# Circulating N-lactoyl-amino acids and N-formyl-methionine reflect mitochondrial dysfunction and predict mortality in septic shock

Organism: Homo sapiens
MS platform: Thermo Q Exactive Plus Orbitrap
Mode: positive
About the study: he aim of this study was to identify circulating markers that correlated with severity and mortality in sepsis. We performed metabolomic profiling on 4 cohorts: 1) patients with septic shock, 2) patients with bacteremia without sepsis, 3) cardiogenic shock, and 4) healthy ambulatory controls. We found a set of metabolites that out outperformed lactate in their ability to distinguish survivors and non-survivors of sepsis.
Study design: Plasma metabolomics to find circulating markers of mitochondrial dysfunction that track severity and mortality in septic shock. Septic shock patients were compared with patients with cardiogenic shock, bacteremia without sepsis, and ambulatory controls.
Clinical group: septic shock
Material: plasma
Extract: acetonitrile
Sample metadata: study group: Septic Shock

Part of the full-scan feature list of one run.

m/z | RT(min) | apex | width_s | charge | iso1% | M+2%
87.055 | 5.27 | 6.3e4 | 8 | - | - | -
159.113 | 5.27 | 5.6e4 | 12 | - | - | -
245.161 | 5.29 | 8.7e5 | 7 | - | - | -
88.076 | 5.29 | 5.3e5 | 34 | - | - | -
432.064 | 5.29 | 3.8e5 | 8 | - | - | -
211.119 | 5.29 | 2.8e5 | 6 | - | - | -
213.123 | 5.29 | 2.7e5 | 7 | - | - | -
227.102 | 5.29 | 2.6e5 | 7 | - | - | -
208.100 | 5.29 | 2.3e5 | 7 | - | - | -
227.139 | 5.29 | 2.2e5 | 7 | - | - | -
210.062 | 5.29 | 2.2e5 | 5 | - | - | -
227.128 | 5.29 | 2.1e5 | 7 | - | - | -
337.064 | 5.29 | 1.8e5 | 5 | - | - | -
245.139 | 5.29 | 1.6e5 | 9 | - | - | -
257.149 | 5.29 | 1.4e5 | 6 | - | - | -
172.097 | 5.29 | 9.7e4 | 9 | - | - | -
503.278 | 5.29 | 8.5e4 | 6 | - | - | -
388.074 | 5.31 | 8.3e5 | 7 | 1 | 14 | 9
267.109 | 5.31 | 3.0e5 | 6 | - | - | -
75.055 | 5.31 | 1.7e5 | 23 | - | - | -
285.118 | 5.31 | 1.7e5 | 11 | - | - | -
226.155 | 5.31 | 1.4e5 | 7 | - | - | -
236.149 | 5.31 | 1.0e5 | 5 | - | - | -
178.107 | 5.33 | 8.6e5 | 5 | - | - | -
117.066 | 5.33 | 4.6e5 | 6 | - | - | -
173.056 | 5.33 | 3.8e5 | 5 | - | - | -
195.038 | 5.33 | 3.1e5 | 4 | - | - | -
252.143 | 5.33 | 2.1e5 | 7 | 2 | 24 | -
216.098 | 5.33 | 1.9e5 | 5 | - | - | -
469.245 | 5.33 | 1.0e5 | 9 | - | - | -
216.142 | 5.33 | 8.5e4 | 16 | - | - | -
218.113 | 5.33 | 7.1e4 | 5 | - | - | -
125.004 | 5.35 | 8.0e5 | 5 | - | - | -
148.043 | 5.35 | 7.7e5 | 5 | - | - | -
230.186 | 5.35 | 7.6e5 | 7 | 1 | 12 | -
119.073 | 5.35 | 6.5e5 | 6 | - | - | -
167.027 | 5.35 | 5.9e5 | 5 | - | - | -
559.044 | 5.35 | 5.8e5 | 5 | - | - | -
126.012 | 5.35 | 4.4e5 | 5 | - | - | -
194.118 | 5.35 | 4.0e5 | 32 | - | - | -
324.058 | 5.35 | 3.6e5 | 5 | - | - | -
218.081 | 5.35 | 3.1e5 | 6 | - | - | -
161.092 | 5.35 | 3.1e5 | 5 | - | - | -
159.076 | 5.35 | 2.8e5 | 5 | - | - | -
93.065 | 5.35 | 2.5e5 | 6 | - | - | -
378.139 | 5.35 | 2.5e5 | 4 | - | - | -
140.999 | 5.35 | 2.1e5 | 5 | - | - | -
368.048 | 5.35 | 2.0e5 | 5 | - | - | -
156.022 | 5.35 | 1.9e5 | 5 | - | - | -
112.021 | 5.35 | 1.7e5 | 5 | - | - | -
139.032 | 5.35 | 1.7e5 | 5 | - | - | -
138.761 | 5.35 | 1.5e5 | 5 | - | - | -
140.016 | 5.35 | 1.4e5 | 5 | - | - | -
352.053 | 5.35 | 1.3e5 | 5 | - | - | -
228.973 | 5.35 | 1.1e5 | 5 | - | - | -
211.028 | 5.35 | 1.0e5 | 5 | - | - | -
97.011 | 5.35 | 9.7e4 | 5 | - | - | -
161.128 | 5.35 | 8.3e4 | 7 | - | - | -
104.992 | 5.35 | 8.1e4 | 8 | - | - | -
117.102 | 5.35 | 6.7e4 | 8 | - | - | -
175.144 | 5.35 | 6.6e4 | 5 | - | - | -
247.129 | 5.35 | 6.5e4 | 5 | - | - | -
342.191 | 5.35 | 5.9e4 | 5 | - | - | -
205.086 | 5.35 | 5.1e4 | 7 | - | - | -
166.086 | 5.37 | 1.0e6 | 6 | - | - | -
273.108 | 5.37 | 5.5e5 | 4 | - | - | -
390.009 | 5.37 | 2.8e5 | 4 | - | - | -
375.098 | 5.37 | 2.4e5 | 5 | - | - | -
283.094 | 5.37 | 2.3e5 | 4 | - | - | -
279.048 | 5.37 | 1.6e5 | 5 | - | - | -
230.175 | 5.37 | 1.5e5 | 5 | - | - | -
630.964 | 5.39 | 5.9e5 | 6 | - | - | -
668.920 | 5.39 | 5.1e5 | 5 | - | - | -
203.139 | 5.39 | 3.8e5 | 4 | - | - | -
219.026 | 5.39 | 3.1e5 | 6 | - | - | -
282.903 | 5.39 | 1.8e5 | 4 | - | - | -
78.956 | 5.39 | 1.7e5 | 6 | - | - | -
158.021 | 5.41 | 7.7e5 | 6 | - | - | -
181.037 | 5.41 | 4.2e5 | 5 | - | - | -
120.966 | 5.41 | 3.2e5 | 9 | - | - | -
162.899 | 5.41 | 1.7e5 | 7 | - | - | -
414.743 | 5.41 | 1.6e5 | 5 | - | - | -
476.744 | 5.41 | 1.3e5 | 5 | - | - | -
226.972 | 5.41 | 1.0e5 | 5 | - | - | -
267.110 | 5.43 | 5.7e5 | 14 | - | - | -
195.977 | 5.43 | 3.9e5 | 6 | - | - | -
200.068 | 5.43 | 3.3e5 | 7 | - | - | -
204.042 | 5.43 | 3.2e5 | 5 | - | - | -
179.982 | 5.43 | 2.9e5 | 5 | - | - | -
242.079 | 5.43 | 2.7e5 | 7 | - | - | -
279.110 | 5.43 | 2.5e5 | 8 | - | - | -
198.053 | 5.43 | 1.8e5 | 7 | - | - | -
212.956 | 5.43 | 1.7e5 | 9 | - | - | -
232.073 | 5.43 | 1.6e5 | 5 | - | - | -
617.064 | 5.43 | 1.5e5 | 6 | - | - | -
334.815 | 5.43 | 6.6e4 | 5 | - | - | -
261.144 | 5.43 | 5.8e4 | 11 | - | - | -
136.932 | 5.45 | 6.2e5 | 12 | - | - | -
668.736 | 5.45 | 4.3e5 | 7 | - | - | -
274.910 | 5.45 | 3.8e5 | 15 | - | - | -
268.982 | 5.45 | 3.2e5 | 6 | - | - | -
166.951 | 5.45 | 3.2e5 | 8 | - | - | -
570.761 | 5.45 | 3.1e5 | 15 | - | - | -
136.886 | 5.45 | 2.4e5 | 15 | - | - | -
474.764 | 5.45 | 2.1e5 | 7 | - | - | -
169.960 | 5.45 | 1.8e5 | 7 | - | - | -
572.760 | 5.45 | 1.7e5 | 15 | - | - | -
632.759 | 5.45 | 1.5e5 | 15 | - | - | -
390.858 | 5.45 | 1.5e5 | 12 | - | - | -
136.916 | 5.45 | 1.4e5 | 14 | - | - | -
531.975 | 5.45 | 1.4e5 | 5 | - | - | -
756.678 | 5.45 | 1.4e5 | 8 | 1 | 62 | -
136.962 | 5.45 | 1.3e5 | 6 | - | - | -
768.694 | 5.45 | 1.3e5 | 10 | - | - | -
434.850 | 5.45 | 1.1e5 | 10 | - | - | -
512.739 | 5.45 | 9.3e4 | 5 | - | - | -
476.763 | 5.45 | 9.1e4 | 5 | - | - | -
340.056 | 5.45 | 9.0e4 | 7 | - | - | -
358.813 | 5.45 | 7.4e4 | 13 | - | - | -
318.878 | 5.47 | 1.0e6 | 12 | 1 | 11 | 30
104.107 | 5.47 | 8.3e5 | 10 | - | - | -
862.714 | 5.47 | 8.0e5 | 9 | 1 | 36 | 66
434.867 | 5.47 | 8.0e5 | 10 | - | - | -
414.897 | 5.47 | 7.7e5 | 7 | - | - | -
472.785 | 5.47 | 7.2e5 | 15 | - | - | -
374.809 | 5.47 | 7.0e5 | 18 | - | - | -
584.814 | 5.47 | 6.4e5 | 12 | - | - | -
276.850 | 5.47 | 5.9e5 | 15 | - | - | -
194.905 | 5.47 | 5.9e5 | 14 | - | - | -
388.860 | 5.47 | 4.9e5 | 13 | - | - | -
77.927 | 5.47 | 4.6e5 | 14 | - | - | -
214.084 | 5.47 | 4.4e5 | 6 | - | - | -
256.982 | 5.47 | 4.4e5 | 9 | - | - | -
512.874 | 5.47 | 4.4e5 | 7 | - | - | -
428.795 | 5.47 | 4.3e5 | 15 | - | - | -
318.918 | 5.47 | 4.2e5 | 9 | - | - | -
586.812 | 5.47 | 3.7e5 | 12 | - | - | -
804.671 | 5.47 | 3.3e5 | 10 | - | - | -
308.849 | 5.47 | 3.0e5 | 6 | - | - | -
608.718 | 5.47 | 3.0e5 | 15 | - | - | -
706.694 | 5.47 | 3.0e5 | 6 | - | - | -
766.713 | 5.47 | 3.0e5 | 8 | - | - | -
532.806 | 5.47 | 2.9e5 | 15 | - | - | -
114.893 | 5.47 | 2.9e5 | 14 | - | - | -
638.737 | 5.47 | 2.8e5 | 3 | - | - | -
736.712 | 5.47 | 2.8e5 | 6 | - | - | -
716.746 | 5.47 | 2.7e5 | 5 | - | - | -
263.002 | 5.47 | 2.7e5 | 8 | - | - | -
632.782 | 5.47 | 2.6e5 | 14 | - | - | -
356.855 | 5.47 | 2.3e5 | 7 | - | - | -
624.749 | 5.47 | 2.3e5 | 6 | - | - | -
785.703 | 5.47 | 2.3e5 | 7 | 1 | 72 | -
220.941 | 5.47 | 2.3e5 | 14 | - | - | -
737.711 | 5.47 | 2.2e5 | 6 | - | - | -
526.772 | 5.47 | 2.2e5 | 8 | - | - | -
768.715 | 5.47 | 2.1e5 | 12 | - | - | -
310.847 | 5.47 | 2.1e5 | 6 | - | - | -
715.748 | 5.47 | 2.0e5 | 5 | - | - | -
514.832 | 5.47 | 2.0e5 | 9 | - | - | -
637.740 | 5.47 | 2.0e5 | 3 | - | - | -
670.737 | 5.47 | 2.0e5 | 13 | - | - | -
432.851 | 5.47 | 1.9e5 | 14 | - | - | -
618.770 | 5.47 | 1.9e5 | 5 | - | - | -
610.717 | 5.47 | 1.9e5 | 14 | - | - | -
416.895 | 5.47 | 1.8e5 | 7 | - | - | -
686.727 | 5.47 | 1.7e5 | 7 | - | - | -
589.747 | 5.47 | 1.7e5 | 10 | - | - | -
416.855 | 5.47 | 1.7e5 | 12 | - | - | -
708.692 | 5.47 | 1.7e5 | 9 | - | - | -
124.923 | 5.47 | 1.7e5 | 13 | - | - | -
735.715 | 5.47 | 1.4e5 | 7 | - | - | -
514.872 | 5.47 | 1.4e5 | 9 | - | - | -
534.804 | 5.47 | 1.3e5 | 14 | - | - | -
614.808 | 5.47 | 1.3e5 | 5 | - | - | -
276.868 | 5.47 | 1.3e5 | 12 | - | - | -
454.832 | 5.47 | 1.3e5 | 14 | - | - | -
612.849 | 5.47 | 1.3e5 | 7 | - | - | -
833.693 | 5.47 | 1.2e5 | 5 | - | - | -
434.829 | 5.47 | 1.2e5 | 14 | - | - | -
355.011 | 5.47 | 1.1e5 | 6 | - | - | -
534.785 | 5.47 | 9.9e4 | 16 | - | - | -
184.056 | 5.47 | 9.5e4 | 11 | - | - | -
588.810 | 5.47 | 9.4e4 | 7 | - | - | -
365.087 | 5.47 | 7.2e4 | 9 | - | - | -
486.837 | 5.49 | 9.8e5 | 13 | 1 | 10 | 45
530.827 | 5.49 | 9.3e5 | 13 | 1 | 13 | 55
532.844 | 5.49 | 8.8e5 | 8 | 1 | 12 | -
630.822 | 5.49 | 7.3e5 | 9 | 1 | 14 | -
822.778 | 5.49 | 7.1e5 | 8 | 1 | 16 | 78
220.901 | 5.49 | 5.8e5 | 13 | - | - | -
960.690 | 5.49 | 5.3e5 | 5 | 1 | 28 | 86
230.079 | 5.49 | 5.3e5 | 5 | - | - | -
630.781 | 5.49 | 4.4e5 | 15 | - | - | -
474.783 | 5.49 | 3.2e5 | 15 | - | - | -
922.755 | 5.49 | 3.1e5 | 5 | - | - | -
920.755 | 5.49 | 2.8e5 | 7 | - | - | -
376.825 | 5.49 | 2.7e5 | 14 | - | - | -
728.800 | 5.49 | 2.6e5 | 8 | - | - | -
610.850 | 5.49 | 2.4e5 | 7 | - | - | -
138.933 | 5.49 | 2.4e5 | 12 | - | - | -
